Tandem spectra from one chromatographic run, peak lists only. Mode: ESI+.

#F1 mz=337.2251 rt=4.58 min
337.224 199
335.208 54
321.250 116
320.247 499
319.226 47
302.236 42
297.249 222
296.246 999
291.230 23
279.237 51
278.234 243
261.206 33
250.164 44
212.146 46
194.134 26
186.129 28
168.117 70
154.136 20
149.109 24
145.077 20
140.119 26
135.091 34
133.076 22
131.060 21
128.118 34
126.102 28
121.075 31
109.073 31
107.058 40
98.067 38
95.056 48
93.040 41
91.024 20
81.039 47

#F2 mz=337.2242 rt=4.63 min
337.224 999
335.208 777
320.238 20
319.223 78
296.244 38
294.229 29
291.229 31
276.218 20
207.130 19
111.028 18

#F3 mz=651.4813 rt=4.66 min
339.232 26
338.228 196
337.224 999
336.211 43
335.208 165

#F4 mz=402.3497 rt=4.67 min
387.329 82
387.256 163
386.266 55
369.246 51
293.202 51
292.185 61
291.183 356
277.201 86
273.167 50
245.176 64
194.104 49
193.102 332
185.079 64
180.142 142
179.131 61
177.068 96
175.091 317
167.056 57
165.105 57
159.094 58
151.088 135
149.072 95
133.077 145
127.006 112
123.053 60
113.068 58
109.074 71
107.057 55
99.052 201
95.055 61
95.019 55
93.041 67
91.024 50
89.086 73
88.082 999
71.053 156

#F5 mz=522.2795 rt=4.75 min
480.321 41
421.245 22
366.291 40
351.262 34
350.259 137
339.270 31
338.266 251
337.263 999
264.225 28
263.222 109
245.211 44
172.999 150
163.126 23
154.987 136
149.109 21
147.093 24
137.107 21
135.092 24
133.076 22
123.090 28
121.075 28
109.073 42
107.058 25
106.022 47
98.955 93
95.056 59
88.009 88
81.039 37

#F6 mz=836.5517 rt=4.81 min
836.551 125
795.566 34
794.565 165
793.564 512
792.561 999
791.549 36
790.545 71
777.476 36
735.490 45
734.490 126
733.486 288
498.331 28
497.325 27
464.344 40
422.249 32
421.246 128
355.219 51

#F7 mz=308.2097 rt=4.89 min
292.214 28
291.183 24
290.198 56
263.186 78
262.201 30
217.177 34
193.121 122
192.118 999
179.085 86
178.102 64
174.107 23
165.089 33
164.085 330
151.088 45
147.094 28
133.076 27
125.070 22
123.018 20
122.034 46
107.057 29
105.042 22
99.052 28
93.040 20
80.018 36

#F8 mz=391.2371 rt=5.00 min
391.237 999
374.274 41
373.277 44
360.247 39
346.260 33
303.198 36
293.197 37
290.162 60
275.165 34
265.144 47
261.205 48
249.147 34
248.142 44
247.132 63
239.127 59
233.116 60
221.114 58
220.152 39
209.113 43
195.096 37
190.138 51
159.094 32
157.078 39
149.111 31
147.092 75
135.092 37
133.075 42
132.075 31
121.075 50
116.042 65
110.043 35
109.073 55
107.058 86
95.055 50
86.066 71
83.054 49

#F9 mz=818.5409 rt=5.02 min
818.539 293
816.528 50
815.598 32
779.578 33
778.576 131
777.565 311
776.562 777
775.552 507
774.549 999
772.530 43
761.472 35
760.469 51
759.465 97
731.465 20
719.492 28
718.493 80
717.486 214
716.477 184
715.474 371
714.461 20
713.457 47
482.335 24
481.328 32
480.319 65
479.314 23
437.244 22
423.256 37
422.250 51
421.245 152
419.229 28
322.221 25
277.203 32
185.077 23
145.019 32
127.007 43

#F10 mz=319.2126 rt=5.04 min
319.214 527
317.245 52
317.166 118
303.226 44
301.202 207
271.190 64
266.174 38
265.163 162
263.152 44
244.194 43
243.192 71
193.138 76
191.087 68
189.108 59
180.126 77
179.122 999
175.125 38
165.102 38
161.107 46
159.095 40
149.075 72
147.093 53
135.089 38
135.055 174
133.077 78
131.063 64
123.054 541
119.059 80
109.071 58
109.038 125
107.057 78
105.041 86
95.054 57
93.041 77
91.024 128
83.057 47

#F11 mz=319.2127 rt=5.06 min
303.220 57
266.167 36
265.165 364
247.154 22
205.141 26
193.138 41
180.125 61
179.122 999
149.072 28
137.071 56
135.055 75
133.076 29
124.060 26
123.054 497
121.074 26
119.060 20
109.037 101
107.057 28
105.041 24
95.056 38
93.040 26
81.040 23

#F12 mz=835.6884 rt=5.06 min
835.685 131
833.538 40
832.551 49
796.579 60
795.579 216
794.574 647
793.563 298
792.557 630
791.548 447
790.545 999
789.541 40
788.541 83
775.463 48
774.551 45
753.454 68
736.509 46
735.501 117
734.485 52
733.483 116
732.472 84
731.471 207
729.477 49
524.313 41
480.322 64
478.254 52
462.278 101
444.265 39
421.245 118
397.227 45
396.224 196
393.254 50
295.214 53
293.199 49
279.218 121
145.020 47
127.007 60

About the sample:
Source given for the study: Several mushrooms species
Mass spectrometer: impact HD
Extract: methanol
Setting: wild collected, mushroom festival, rural
Material: mushroom fruiting body tissue
Study: Mount Pisgah Mushrooms 2019 Samples
Tags: Mushrooms, Mount Pisgah
Accession: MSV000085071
